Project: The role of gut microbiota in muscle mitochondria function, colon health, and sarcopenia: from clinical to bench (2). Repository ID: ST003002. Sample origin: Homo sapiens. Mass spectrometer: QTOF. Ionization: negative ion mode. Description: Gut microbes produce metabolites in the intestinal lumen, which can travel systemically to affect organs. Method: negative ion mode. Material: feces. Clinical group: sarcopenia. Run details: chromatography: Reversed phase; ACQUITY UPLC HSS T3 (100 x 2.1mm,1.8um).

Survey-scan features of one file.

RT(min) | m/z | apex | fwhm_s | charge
6.41 | 487.236 | 1.8e3 | 4 | 1
6.43 | 367.158 | 1.4e3 | 4 | 1
6.52 | 469.225 | 3.7e3 | 4 | 1
6.54 | 143.108 | 1.8e3 | 38 | -
6.68 | 239.060 | 5.4e3 | 3 | 1
6.68 | 223.028 | 4.3e3 | 3 | 1
6.68 | 255.159 | 1.5e3 | 4 | -
6.72 | 201.149 | 7.9e3 | 31 | 1
6.75 | 375.183 | 1.1e3 | 5 | -
6.76 | 199.133 | 2.3e3 | 52 | 1
6.78 | 501.248 | 3.8e3 | 3 | 1
6.78 | 477.204 | 1.8e3 | 3 | 1
6.78 | 504.223 | 1.0e3 | 3 | -
6.79 | 498.288 | 1.5e3 | 3 | 1
6.80 | 195.933 | 1.1e3 | 85 | -
6.82 | 399.147 | 1.9e3 | 5 | 1
6.82 | 417.321 | 1.1e3 | 76 | -
6.84 | 469.225 | 2.7e3 | 4 | 1
6.88 | 225.926 | 2.2e3 | 124 | -
6.88 | 357.174 | 1.2e3 | 4 | -
6.89 | 217.003 | 4.1e3 | 175 | -
6.89 | 407.279 | 1.1e3 | 3 | -
6.90 | 222.952 | 1.5e3 | 175 | -
6.99 | 285.077 | 2.0e3 | 3 | -
7.02 | 471.242 | 5.9e4 | 4 | 1
7.02 | 493.222 | 1.3e3 | 4 | 1
7.03 | 257.175 | 4.2e3 | 3 | 1
7.04 | 589.301 | 1.0e3 | 7 | -
7.17 | 591.317 | 3.2e3 | 7 | 1
7.17 | 593.332 | 3.0e3 | 6 | 1
7.17 | 293.175 | 1.9e3 | 3 | -
7.21 | 157.123 | 2.0e3 | 37 | -
7.22 | 389.268 | 6.2e3 | 3 | 1
7.25 | 595.292 | 2.3e3 | 4 | 1
7.30 | 215.165 | 7.3e3 | 28 | 1
7.30 | 359.189 | 1.0e3 | 5 | -
7.35 | 210.949 | 1.7e3 | 21 | -
7.39 | 213.149 | 1.8e3 | 52 | -
7.40 | 209.949 | 1.1e4 | 20 | -
7.44 | 545.295 | 9.5e3 | 3 | 1
7.44 | 521.251 | 6.5e3 | 3 | 1
7.44 | 485.274 | 1.9e3 | 3 | 1
7.45 | 548.270 | 5.8e3 | 3 | 1
7.45 | 249.186 | 1.1e3 | 3 | -
7.47 | 141.017 | 1.5e3 | 134 | -
7.48 | 471.241 | 2.5e3 | 5 | 1
7.51 | 675.357 | 1.4e3 | 3 | 1
7.52 | 711.334 | 1.9e3 | 3 | 1
7.52 | 738.353 | 1.8e3 | 3 | 1
7.52 | 735.378 | 1.6e3 | 3 | 1
7.52 | 287.222 | 1.4e3 | 3 | -
7.55 | 391.285 | 2.4e4 | 3 | 1
7.55 | 427.261 | 4.7e3 | 3 | 1
7.55 | 424.246 | 1.3e3 | 3 | -
7.57 | 437.239 | 6.9e3 | 3 | 1
7.57 | 61.989 | 6.0e3 | 4 | -
7.57 | 374.244 | 3.6e3 | 3 | 1
7.57 | 410.221 | 2.5e3 | 3 | 1
7.57 | 434.265 | 1.8e3 | 3 | 1
7.58 | 436.335 | 1.5e3 | 3 | -
7.60 | 239.128 | 1.5e3 | 3 | -
7.64 | 424.246 | 1.7e4 | 3 | 1
7.65 | 389.269 | 6.3e3 | 3 | 1
7.69 | 157.123 | 4.4e3 | 3 | 1
7.69 | 711.334 | 1.1e3 | 3 | -
7.71 | 343.248 | 2.7e3 | 3 | 1
7.71 | 59.015 | 2.0e3 | 4 | -
7.72 | 449.172 | 1.9e3 | 3 | 1
7.73 | 473.217 | 5.5e3 | 3 | 1
7.74 | 313.237 | 1.1e3 | 4 | -
7.75 | 436.336 | 2.5e3 | 3 | -
7.75 | 437.340 | 1.5e3 | 4 | -
7.77 | 474.261 | 1.1e3 | 3 | -
7.78 | 216.880 | 1.2e3 | 95 | -
7.79 | 493.356 | 1.1e3 | 3 | -
7.80 | 438.261 | 1.6e3 | 3 | -
7.84 | 313.238 | 3.6e3 | 3 | 1
7.85 | 408.251 | 1.1e3 | 3 | -
7.87 | 171.139 | 2.9e3 | 37 | -
7.90 | 229.181 | 4.6e3 | 37 | -
7.90 | 197.906 | 1.9e3 | 66 | -
7.91 | 211.946 | 1.6e3 | 26 | -
7.96 | 227.165 | 1.4e3 | 49 | -
7.99 | 438.262 | 4.1e4 | 3 | 1
7.99 | 523.238 | 1.3e3 | 4 | 1
8.00 | 538.186 | 1.5e3 | 4 | 1
8.00 | 241.217 | 1.3e3 | 4 | -
8.02 | 243.196 | 2.7e3 | 42 | 1
8.05 | 245.895 | 3.2e3 | 42 | -
8.06 | 243.899 | 9.7e3 | 42 | -
8.11 | 391.284 | 2.1e3 | 3 | 1
8.12 | 451.305 | 1.4e3 | 3 | 1
8.15 | 877.529 | 1.1e3 | 2 | 1
8.16 | 438.262 | 4.1e4 | 3 | 1
8.16 | 538.186 | 1.6e3 | 3 | 1
8.16 | 523.238 | 1.6e3 | 4 | -
8.16 | 241.216 | 1.2e3 | 4 | -
8.16 | 579.297 | 1.2e3 | 5 | 1
8.21 | 523.308 | 1.9e3 | 7 | 1
8.21 | 315.253 | 1.4e3 | 3 | -
